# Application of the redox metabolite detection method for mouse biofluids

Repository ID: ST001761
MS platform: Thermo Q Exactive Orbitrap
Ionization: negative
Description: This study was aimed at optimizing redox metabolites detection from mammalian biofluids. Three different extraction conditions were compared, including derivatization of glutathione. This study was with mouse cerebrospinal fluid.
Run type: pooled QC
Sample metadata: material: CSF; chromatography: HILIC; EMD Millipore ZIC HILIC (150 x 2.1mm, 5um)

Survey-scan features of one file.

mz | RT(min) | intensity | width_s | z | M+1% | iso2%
306.985 | 12.98 | 2.1e4 | 8 | - | - | -
140.978 | 12.99 | 1.4e5 | 142 | - | - | -
189.004 | 12.99 | 7.7e4 | 20 | - | - | -
262.153 | 12.99 | 2.2e4 | 20 | - | - | -
221.118 | 12.99 | 1.9e4 | 10 | - | - | -
247.931 | 12.99 | 1.9e4 | 12 | - | - | -
298.914 | 13.03 | 5.1e4 | 179 | - | - | -
173.958 | 13.03 | 4.0e4 | 167 | - | - | -
114.020 | 13.03 | 2.6e4 | 11 | - | - | -
90.971 | 13.07 | 2.4e5 | 33 | - | - | -
100.986 | 13.07 | 2.3e5 | 151 | - | - | -
96.978 | 13.07 | 9.3e4 | 18 | - | - | -
288.887 | 13.07 | 3.0e4 | 7 | - | - | -
225.186 | 13.10 | 1.9e4 | 9 | - | - | -
306.986 | 13.18 | 4.4e4 | 5 | - | - | -
96.985 | 13.18 | 2.6e4 | 77 | - | - | -
158.976 | 13.18 | 2.3e4 | 44 | - | - | -
123.056 | 13.18 | 2.3e4 | 24 | - | - | -
89.043 | 13.18 | 1.8e4 | 37 | - | - | -
135.030 | 13.21 | 2.2e5 | 24 | 1 | 10 | -
280.904 | 13.21 | 4.1e4 | 54 | - | - | -
268.924 | 13.21 | 2.2e4 | 23 | - | - | -
125.097 | 13.25 | 2.0e4 | 50 | - | - | -
306.986 | 13.29 | 1.3e5 | 5 | - | - | -
185.118 | 13.29 | 3.3e4 | 20 | - | - | -
135.945 | 13.29 | 2.6e4 | 64 | - | - | -
86.025 | 13.29 | 2.3e4 | 55 | - | - | -
199.134 | 13.32 | 2.5e4 | 39 | - | - | -
235.905 | 13.32 | 1.9e4 | 12 | - | - | -
135.030 | 13.36 | 2.3e5 | 9 | - | - | -
232.925 | 13.36 | 5.7e4 | 113 | - | - | -
163.077 | 13.36 | 2.7e4 | 33 | - | - | -
163.113 | 13.40 | 2.4e4 | 139 | - | - | -
134.047 | 13.40 | 2.2e4 | 28 | - | - | -
93.035 | 13.43 | 2.3e5 | 93 | - | - | -
246.930 | 13.43 | 7.9e4 | 258 | - | - | -
93.001 | 13.43 | 5.1e4 | 255 | - | - | -
360.889 | 13.43 | 2.6e4 | 24 | - | - | -
257.925 | 13.43 | 2.5e4 | 5 | - | - | -
166.066 | 13.43 | 2.2e4 | 22 | - | - | -
148.033 | 13.43 | 2.0e4 | 9 | - | - | -
223.077 | 13.43 | 1.9e4 | 9 | - | - | -
123.056 | 13.43 | 1.9e4 | 13 | - | - | -
96.977 | 13.47 | 7.8e4 | 22 | - | - | -
127.004 | 13.47 | 4.9e4 | 79 | - | - | -
400.869 | 13.47 | 3.6e4 | 11 | - | - | -
172.917 | 13.47 | 2.4e4 | 88 | - | - | -
112.040 | 13.47 | 2.2e4 | 53 | - | - | -
151.051 | 13.47 | 1.9e4 | 28 | - | - | -
192.103 | 13.47 | 1.9e4 | 22 | - | - | -
139.077 | 13.50 | 2.3e4 | 47 | - | - | -
352.895 | 13.50 | 1.9e4 | 14 | - | - | -
306.985 | 13.52 | 6.5e4 | 4 | - | - | -
222.915 | 13.54 | 2.3e5 | 343 | - | - | -
396.960 | 13.54 | 5.3e4 | 6 | - | - | -
169.087 | 13.54 | 4.3e4 | 37 | - | - | -
345.058 | 13.54 | 3.1e4 | 11 | - | - | -
80.965 | 13.58 | 1.6e5 | 246 | - | - | -
334.896 | 13.58 | 5.8e4 | 113 | - | - | -
153.092 | 13.58 | 2.8e4 | 109 | - | - | -
213.143 | 13.58 | 2.1e4 | 88 | - | - | -
207.139 | 13.58 | 1.8e4 | 33 | - | - | -
220.147 | 13.61 | 3.8e4 | 10 | - | - | -
156.955 | 13.61 | 3.0e4 | 88 | - | - | -
247.170 | 13.61 | 2.0e4 | 7 | - | - | -
182.964 | 13.61 | 1.9e4 | 13 | - | - | -
110.025 | 13.65 | 2.4e5 | 80 | 1 | 6 | -
96.977 | 13.65 | 7.1e4 | 9 | - | - | -
312.915 | 13.65 | 3.5e4 | 125 | - | - | -
127.004 | 13.69 | 6.1e4 | 68 | - | - | -
176.028 | 13.69 | 6.0e4 | 33 | - | - | -
306.985 | 13.69 | 4.6e4 | 4 | - | - | -
135.030 | 13.72 | 2.5e5 | 34 | 1 | 4 | -
90.971 | 13.72 | 2.4e5 | 20 | - | - | -
140.978 | 13.72 | 1.4e5 | 20 | - | - | -
320.896 | 13.72 | 4.5e4 | 46 | - | - | -
344.853 | 13.72 | 2.5e4 | 4 | - | - | -
134.047 | 13.72 | 2.2e4 | 24 | - | - | -
179.056 | 13.72 | 1.8e4 | 11 | - | - | -
111.009 | 13.76 | 1.3e5 | 127 | - | - | -
116.960 | 13.76 | 4.2e4 | 295 | - | - | -
169.087 | 13.76 | 3.8e4 | 24 | - | - | -
138.942 | 13.76 | 2.7e4 | 96 | - | - | -
163.077 | 13.76 | 1.9e4 | 32 | - | - | -
123.045 | 13.76 | 1.8e4 | 24 | - | - | -
394.965 | 13.80 | 2.2e5 | 4 | - | - | -
123.009 | 13.80 | 2.7e4 | 11 | - | - | -
442.932 | 13.80 | 2.7e4 | 16 | - | - | -
75.045 | 13.80 | 1.8e4 | 9 | - | - | -
297.917 | 13.83 | 2.1e4 | 6 | - | - | -
111.028 | 13.83 | 2.0e4 | 15 | - | - | -
134.961 | 13.83 | 1.9e4 | 75 | - | - | -
183.139 | 13.83 | 1.8e4 | 21 | - | - | -
166.066 | 13.91 | 2.0e4 | 22 | - | - | -
199.134 | 13.91 | 1.9e4 | 13 | - | - | -
265.164 | 13.94 | 2.3e4 | 8 | - | - | -
112.999 | 13.94 | 2.0e4 | 49 | - | - | -
340.204 | 13.94 | 1.8e4 | 4 | - | - | -
90.971 | 13.98 | 2.6e5 | 7 | - | - | -
347.026 | 13.98 | 2.1e4 | 11 | - | - | -
212.075 | 13.98 | 2.0e4 | 10 | - | - | -
123.056 | 13.98 | 1.9e4 | 23 | - | - | -
100.986 | 14.02 | 2.3e5 | 126 | - | - | -
179.989 | 14.02 | 1.9e4 | 34 | - | - | -
122.968 | 14.04 | 1.6e5 | 187 | - | - | -
153.056 | 14.04 | 2.1e4 | 11 | - | - | -
96.977 | 14.07 | 7.4e4 | 6 | - | - | -
173.118 | 14.07 | 2.4e4 | 28 | - | - | -
233.191 | 14.07 | 1.8e4 | 11 | - | - | -
294.904 | 14.09 | 6.8e4 | 259 | - | - | -
150.002 | 14.09 | 4.6e4 | 273 | - | - | -
280.207 | 14.09 | 2.2e4 | 8 | - | - | -
130.095 | 14.09 | 2.0e4 | 31 | - | - | -
97.041 | 14.09 | 1.8e4 | 6 | - | - | -
129.019 | 14.12 | 1.7e5 | 240 | - | - | -
145.098 | 14.12 | 1.2e5 | 25 | - | - | -
153.113 | 14.12 | 4.6e4 | 17 | - | - | -
190.919 | 14.12 | 2.4e4 | 115 | - | - | -
187.061 | 14.12 | 2.4e4 | 81 | - | - | -
227.129 | 14.14 | 2.1e4 | 7 | - | - | -
235.905 | 14.14 | 1.8e4 | 11 | - | - | -
110.025 | 14.17 | 2.3e5 | 11 | - | - | -
117.019 | 14.17 | 2.0e5 | 116 | - | - | -
133.066 | 14.17 | 3.1e4 | 80 | - | - | -
144.976 | 14.17 | 2.7e4 | 81 | - | - | -
113.036 | 14.17 | 1.8e4 | 15 | - | - | -
211.145 | 14.17 | 1.8e4 | 9 | - | - | -
90.971 | 14.19 | 2.4e5 | 20 | - | - | -
96.977 | 14.19 | 6.6e4 | 9 | - | - | -
256.891 | 14.22 | 4.3e4 | 123 | - | - | -
143.035 | 14.22 | 2.1e4 | 44 | - | - | -
176.942 | 14.22 | 1.8e4 | 14 | - | - | -
116.929 | 14.24 | 3.0e4 | 76 | - | - | -
244.906 | 14.27 | 5.5e4 | 277 | - | - | -
201.113 | 14.27 | 3.1e4 | 20 | - | - | -
282.911 | 14.27 | 2.0e4 | 12 | - | - | -
147.030 | 14.29 | 1.6e5 | 53 | - | - | -
134.047 | 14.32 | 3.0e4 | 8 | - | - | -
94.030 | 14.32 | 2.2e4 | 20 | - | - | -
164.940 | 14.32 | 1.8e4 | 75 | - | - | -
109.029 | 14.32 | 1.8e4 | 12 | - | - | -
135.030 | 14.34 | 2.3e5 | 29 | - | - | -
105.019 | 14.34 | 1.2e5 | 81 | - | - | -
306.897 | 14.34 | 3.5e4 | 25 | - | - | -
169.098 | 14.34 | 2.0e4 | 18 | - | - | -
394.966 | 14.37 | 2.5e5 | 3 | - | - | -
178.096 | 14.37 | 3.5e4 | 407 | - | - | -
310.878 | 14.39 | 4.4e4 | 73 | - | - | -
362.855 | 14.39 | 2.4e4 | 3 | - | - | -
156.955 | 14.39 | 2.0e4 | 21 | - | - | -
239.140 | 14.39 | 1.9e4 | 3 | - | - | -
212.075 | 14.39 | 1.9e4 | 12 | - | - | -
194.906 | 14.42 | 1.9e4 | 21 | - | - | -
151.040 | 14.44 | 1.5e5 | 27 | - | - | -
204.913 | 14.44 | 9.1e4 | 322 | - | - | -
93.019 | 14.44 | 4.9e4 | 334 | - | - | -
238.889 | 14.44 | 3.4e4 | 25 | - | - | -
207.139 | 14.44 | 2.0e4 | 36 | - | - | -
225.186 | 14.44 | 1.9e4 | 5 | - | - | -
221.118 | 14.44 | 1.8e4 | 14 | - | - | -
94.993 | 14.47 | 1.5e5 | 84 | - | - | -
188.955 | 14.47 | 2.7e4 | 106 | - | - | -
125.097 | 14.47 | 2.1e4 | 62 | - | - | -
108.022 | 14.47 | 1.9e4 | 35 | - | - | -
394.966 | 14.49 | 2.7e5 | 3 | 1 | 14 | -
163.040 | 14.49 | 1.8e4 | 23 | - | - | -
110.025 | 14.52 | 2.5e5 | 23 | - | - | -
140.966 | 14.52 | 6.8e4 | 194 | - | - | -
381.970 | 14.52 | 4.0e4 | 26 | - | - | -
180.958 | 14.54 | 9.2e4 | 369 | - | - | -
96.977 | 14.54 | 6.1e4 | 9 | - | - | -
214.000 | 14.54 | 3.8e4 | 131 | - | - | -
197.958 | 14.54 | 2.1e4 | 45 | - | - | -
242.221 | 14.54 | 1.9e4 | 38 | - | - | -
130.051 | 14.54 | 1.8e4 | 29 | - | - | -
168.949 | 14.57 | 2.1e4 | 9 | - | - | -
183.139 | 14.59 | 1.9e4 | 9 | - | - | -
372.067 | 14.61 | 2.1e4 | 5 | - | - | -
394.966 | 14.62 | 2.7e5 | 3 | 1 | 12 | -
198.954 | 14.62 | 7.5e4 | 384 | - | - | -
96.978 | 14.62 | 6.9e4 | 5 | - | - | -
199.134 | 14.62 | 2.7e4 | 26 | - | - | -
268.924 | 14.62 | 2.7e4 | 12 | - | - | -
152.989 | 14.62 | 2.5e4 | 38 | - | - | -
86.025 | 14.62 | 2.4e4 | 35 | - | - | -
94.030 | 14.62 | 1.9e4 | 23 | - | - | -
110.025 | 14.64 | 2.5e5 | 69 | - | - | -
93.035 | 14.64 | 2.2e5 | 35 | - | - | -
235.121 | 14.64 | 3.6e4 | 42 | - | - | -
221.182 | 14.64 | 2.7e4 | 5 | - | - | -
134.047 | 14.64 | 2.7e4 | 18 | - | - | -
212.002 | 14.64 | 2.2e4 | 41 | - | - | -
134.961 | 14.64 | 2.2e4 | 14 | - | - | -
125.024 | 14.69 | 2.2e4 | 78 | - | - | -
172.917 | 14.69 | 2.1e4 | 59 | - | - | -
220.147 | 14.72 | 3.5e4 | 6 | - | - | -
131.083 | 14.72 | 2.0e4 | 17 | - | - | -
151.051 | 14.72 | 1.9e4 | 11 | - | - | -
213.982 | 14.75 | 1.3e5 | 24 | 1 | 10 | -
168.949 | 14.75 | 2.2e4 | 6 | - | - | -
205.095 | 14.75 | 2.1e4 | 21 | - | - | -
179.056 | 14.75 | 2.0e4 | 17 | - | - | -
432.942 | 14.75 | 2.0e4 | 15 | - | - | -
90.971 | 14.77 | 2.6e5 | 27 | - | - | -
394.966 | 14.77 | 1.5e5 | 6 | 1 | 17 | -
150.938 | 14.77 | 2.6e4 | 9 | - | - | -
163.077 | 14.77 | 2.5e4 | 38 | - | - | -
195.086 | 14.77 | 2.3e4 | 26 | - | - | -
97.030 | 14.77 | 2.2e4 | 30 | - | - | -
444.948 | 14.77 | 2.1e4 | 5 | - | - | -
76.970 | 14.80 | 1.8e5 | 35 | - | - | -
173.104 | 14.80 | 1.1e5 | 21 | - | - | -
183.113 | 14.80 | 9.8e4 | 23 | - | - | -
96.977 | 14.80 | 6.9e4 | 9 | - | - | -
118.942 | 14.80 | 1.9e4 | 9 | - | - | -
169.087 | 14.82 | 3.8e4 | 39 | - | - | -
221.118 | 14.82 | 2.2e4 | 4 | - | - | -
234.933 | 14.82 | 1.8e4 | 14 | - | - | -
207.139 | 14.85 | 2.4e4 | 23 | - | - | -
96.985 | 14.85 | 2.1e4 | 65 | - | - | -
197.155 | 14.85 | 1.8e4 | 20 | - | - | -
378.988 | 14.87 | 2.5e4 | 22 | - | - | -
158.976 | 14.87 | 2.2e4 | 60 | - | - | -
138.093 | 14.87 | 1.8e4 | 11 | - | - | -
199.098 | 14.90 | 3.3e4 | 330 | - | - | -
126.020 | 14.90 | 2.1e4 | 14 | - | - | -
196.936 | 14.92 | 2.4e4 | 151 | - | - | -
135.945 | 14.92 | 2.1e4 | 45 | - | - | -
125.024 | 14.92 | 2.1e4 | 9 | - | - | -
249.171 | 14.95 | 2.3e4 | 9 | - | - | -
134.047 | 14.95 | 2.1e4 | 8 | - | - | -
136.017 | 14.95 | 1.8e4 | 9 | - | - | -
93.035 | 14.97 | 2.2e5 | 11 | - | - | -
166.023 | 14.97 | 2.5e4 | 112 | - | - | -
212.002 | 14.97 | 1.8e4 | 12 | - | - | -
238.889 | 15.00 | 3.1e4 | 47 | - | - | -
201.113 | 15.00 | 2.4e4 | 53 | - | - | -
108.046 | 15.00 | 2.1e4 | 51 | - | - | -
173.046 | 15.00 | 1.9e4 | 21 | - | - | -
130.096 | 15.00 | 1.8e4 | 18 | - | - | -
114.020 | 15.02 | 3.0e4 | 30 | - | - | -
233.191 | 15.02 | 2.4e4 | 7 | - | - | -
135.030 | 15.05 | 2.2e5 | 6 | - | - | -
227.071 | 15.05 | 3.4e4 | 11 | - | - | -
145.087 | 15.05 | 2.4e4 | 86 | - | - | -
165.997 | 15.05 | 2.3e4 | 65 | - | - | -
346.878 | 15.05 | 2.1e4 | 20 | - | - | -
130.087 | 15.05 | 1.9e4 | 6 | - | - | -
151.077 | 15.07 | 3.0e4 | 168 | - | - | -
143.035 | 15.07 | 2.4e4 | 20 | - | - | -
163.077 | 15.07 | 2.3e4 | 54 | - | - | -
251.165 | 15.07 | 1.9e4 | 3 | - | - | -
97.030 | 15.07 | 1.9e4 | 8 | - | - | -
112.999 | 15.12 | 2.0e4 | 24 | - | - | -
118.942 | 15.12 | 1.9e4 | 21 | - | - | -
90.971 | 15.15 | 2.6e5 | 23 | - | - | -
167.038 | 15.15 | 2.8e4 | 21 | - | - | -
211.145 | 15.15 | 1.8e4 | 8 | - | - | -
212.002 | 15.17 | 2.1e4 | 14 | - | - | -
93.035 | 15.22 | 2.3e5 | 18 | - | - | -
96.977 | 15.22 | 7.6e4 | 11 | - | - | -
117.056 | 15.22 | 3.1e4 | 68 | - | - | -
105.056 | 15.22 | 2.8e4 | 163 | - | - | -
350.870 | 15.22 | 2.5e4 | 12 | - | - | -
213.143 | 15.22 | 2.2e4 | 75 | - | - | -
97.030 | 15.22 | 1.8e4 | 9 | - | - | -
134.047 | 15.22 | 1.8e4 | 14 | - | - | -
173.118 | 15.25 | 1.9e4 | 54 | - | - | -
108.022 | 15.25 | 1.9e4 | 5 | - | - | -
149.010 | 15.27 | 4.9e4 | 426 | - | - | -
223.076 | 15.27 | 2.7e4 | 4 | - | - | -
190.919 | 15.27 | 2.5e4 | 29 | - | - | -
213.150 | 15.27 | 2.3e4 | 6 | - | - | -
135.030 | 15.30 | 2.4e5 | 36 | - | - | -
394.851 | 15.30 | 3.2e4 | 33 | - | - | -
112.040 | 15.30 | 2.9e4 | 68 | - | - | -
93.019 | 15.32 | 5.0e4 | 98 | - | - | -
149.061 | 15.32 | 2.7e4 | 125 | - | - | -
156.952 | 15.32 | 2.1e4 | 27 | - | - | -
288.887 | 15.35 | 2.5e4 | 12 | - | - | -
221.182 | 15.37 | 2.6e4 | 12 | - | - | -
315.886 | 15.37 | 2.4e4 | 5 | - | - | -
90.971 | 15.40 | 2.6e5 | 14 | - | - | -
173.082 | 15.40 | 3.0e4 | 87 | - | - | -
127.040 | 15.42 | 3.6e4 | 159 | - | - | -
223.134 | 15.42 | 2.9e4 | 21 | - | - | -
312.172 | 15.42 | 2.3e4 | 6 | - | - | -
94.030 | 15.42 | 2.0e4 | 14 | - | - | -
410.836 | 15.42 | 1.8e4 | 8 | - | - | -
111.028 | 15.42 | 1.8e4 | 12 | - | - | -
157.051 | 15.45 | 2.5e4 | 11 | - | - | -
183.139 | 15.45 | 1.8e4 | 14 | - | - | -
115.040 | 15.47 | 1.4e5 | 298 | - | - | -
169.087 | 15.47 | 4.8e4 | 48 | - | - | -
234.945 | 15.47 | 2.5e4 | 9 | - | - | -
123.009 | 15.47 | 2.4e4 | 78 | - | - | -
187.061 | 15.47 | 2.4e4 | 14 | - | - | -
122.968 | 15.50 | 1.7e5 | 94 | - | - | -
80.965 | 15.50 | 1.4e5 | 53 | - | - | -
262.908 | 15.50 | 1.1e5 | 322 | - | - | -
134.047 | 15.50 | 2.6e4 | 15 | - | - | -
277.145 | 15.50 | 2.2e4 | 8 | - | - | -
152.989 | 15.50 | 1.9e4 | 50 | - | - | -
130.051 | 15.52 | 2.1e4 | 21 | - | - | -
207.139 | 15.52 | 2.0e4 | 48 | - | - | -
94.993 | 15.55 | 1.9e5 | 63 | - | - | -
117.019 | 15.55 | 1.9e5 | 41 | - | - | -
152.044 | 15.55 | 1.9e4 | 6 | - | - | -
166.051 | 15.57 | 2.6e4 | 95 | - | - | -
135.045 | 15.60 | 5.5e4 | 402 | - | - | -
396.961 | 15.60 | 2.7e4 | 4 | - | - | -
126.020 | 15.60 | 2.1e4 | 97 | - | - | -
224.028 | 15.60 | 1.8e4 | 14 | - | - | -
93.035 | 15.63 | 2.4e5 | 36 | - | - | -
76.970 | 15.63 | 1.8e5 | 42 | - | - | -
147.030 | 15.63 | 1.4e5 | 57 | - | - | -
220.936 | 15.63 | 4.2e4 | 8 | - | - | -
183.103 | 15.63 | 3.1e4 | 146 | - | - | -
174.954 | 15.63 | 2.8e4 | 33 | - | - | -
434.843 | 15.63 | 2.2e4 | 5 | - | - | -
165.997 | 15.63 | 2.1e4 | 6 | - | - | -
169.098 | 15.63 | 1.9e4 | 11 | - | - | -
116.929 | 15.63 | 1.9e4 | 8 | - | - | -
131.071 | 15.65 | 3.1e4 | 142 | - | - | -
183.139 | 15.65 | 2.1e4 | 14 | - | - | -
113.061 | 15.68 | 4.1e4 | 398 | - | - | -
134.047 | 15.68 | 2.2e4 | 11 | - | - | -
172.917 | 15.68 | 1.8e4 | 11 | - | - | -
140.978 | 15.73 | 1.5e5 | 128 | - | - | -
97.030 | 15.73 | 1.9e4 | 15 | - | - | -
227.129 | 15.73 | 1.9e4 | 7 | - | - | -
90.971 | 15.75 | 2.7e5 | 27 | - | - | -
157.051 | 15.75 | 1.9e4 | 18 | - | - | -
236.174 | 15.78 | 1.9e4 | 13 | - | - | -
221.118 | 15.78 | 1.8e4 | 23 | - | - | -
312.172 | 15.78 | 1.8e4 | 3 | - | - | -
134.047 | 15.83 | 2.4e4 | 8 | - | - | -
111.028 | 15.83 | 2.1e4 | 65 | - | - | -
196.936 | 15.85 | 2.6e4 | 63 | - | - | -
159.103 | 15.85 | 2.5e4 | 41 | - | - | -
86.025 | 15.85 | 2.3e4 | 27 | - | - | -
169.098 | 15.85 | 2.0e4 | 41 | - | - | -
118.942 | 15.85 | 1.9e4 | 15 | - | - | -
156.955 | 15.85 | 1.8e4 | 42 | - | - | -
102.064 | 15.88 | 2.0e4 | 11 | - | - | -
197.155 | 15.88 | 1.8e4 | 20 | - | - | -
172.917 | 15.90 | 1.9e4 | 32 | - | - | -
110.025 | 15.93 | 2.2e5 | 18 | - | - | -
122.968 | 15.93 | 1.6e5 | 32 | - | - | -
276.932 | 15.93 | 2.9e4 | 21 | - | - | -
125.061 | 15.93 | 2.6e4 | 127 | - | - | -
96.960 | 15.93 | 2.1e4 | 48 | - | - | -
134.047 | 15.93 | 2.1e4 | 8 | - | - | -
306.985 | 15.93 | 2.0e4 | 3 | - | - | -
89.043 | 15.93 | 1.8e4 | 8 | - | - | -
200.957 | 15.95 | 2.8e4 | 11 | - | - | -
262.153 | 15.98 | 2.2e4 | 5 | - | - | -
151.051 | 15.98 | 1.9e4 | 18 | - | - | -
163.077 | 15.98 | 1.9e4 | 17 | - | - | -
145.087 | 16.00 | 2.2e4 | 15 | - | - | -
169.087 | 16.03 | 3.7e4 | 17 | - | - | -
150.938 | 16.03 | 2.2e4 | 20 | - | - | -
212.002 | 16.03 | 2.0e4 | 48 | - | - | -
241.056 | 16.03 | 1.8e4 | 7 | - | - | -
147.030 | 16.05 | 1.5e5 | 24 | - | - | -
80.965 | 16.05 | 1.5e5 | 139 | - | - | -
234.945 | 16.05 | 2.8e4 | 23 | - | - | -
123.009 | 16.05 | 2.2e4 | 6 | - | - | -
90.971 | 16.08 | 2.5e5 | 18 | - | - | -
111.009 | 16.08 | 1.2e5 | 24 | - | - | -
179.056 | 16.08 | 2.2e4 | 20 | - | - | -
207.139 | 16.08 | 2.0e4 | 8 | - | - | -
191.129 | 16.08 | 1.8e4 | 21 | - | - | -
306.985 | 16.10 | 1.6e5 | 5 | - | - | -
199.098 | 16.10 | 3.4e4 | 80 | - | - | -
176.028 | 16.10 | 2.3e4 | 15 | - | - | -
94.030 | 16.10 | 1.9e4 | 11 | - | - | -
330.922 | 16.13 | 2.8e4 | 18 | - | - | -
278.881 | 16.15 | 1.8e4 | 12 | - | - | -
112.999 | 16.15 | 1.8e4 | 29 | - | - | -
169.087 | 16.18 | 3.0e4 | 6 | - | - | -
235.905 | 16.18 | 2.8e4 | 6 | - | - | -
167.038 | 16.18 | 2.5e4 | 33 | - | - | -
190.919 | 16.18 | 2.1e4 | 62 | - | - | -
135.945 | 16.18 | 1.8e4 | 15 | - | - | -
96.977 | 16.20 | 5.9e4 | 6 | - | - | -
126.092 | 16.20 | 2.5e4 | 17 | - | - | -
108.045 | 16.20 | 2.0e4 | 30 | - | - | -
94.993 | 16.23 | 2.6e5 | 41 | - | - | -
158.976 | 16.23 | 2.2e4 | 41 | - | - | -
254.221 | 16.25 | 2.0e4 | 20 | - | - | -
90.971 | 16.28 | 2.3e5 | 11 | - | - | -
134.047 | 16.28 | 2.9e4 | 20 | - | - | -
125.097 | 16.28 | 2.4e4 | 72 | - | - | -
114.020 | 16.28 | 2.3e4 | 92 | - | - | -
135.030 | 16.30 | 2.4e5 | 48 | - | - | -
93.035 | 16.30 | 2.3e5 | 35 | - | - | -
117.019 | 16.30 | 2.0e5 | 50 | - | - | -
197.958 | 16.30 | 1.8e4 | 32 | - | - | -
137.024 | 16.33 | 4.0e4 | 103 | - | - | -
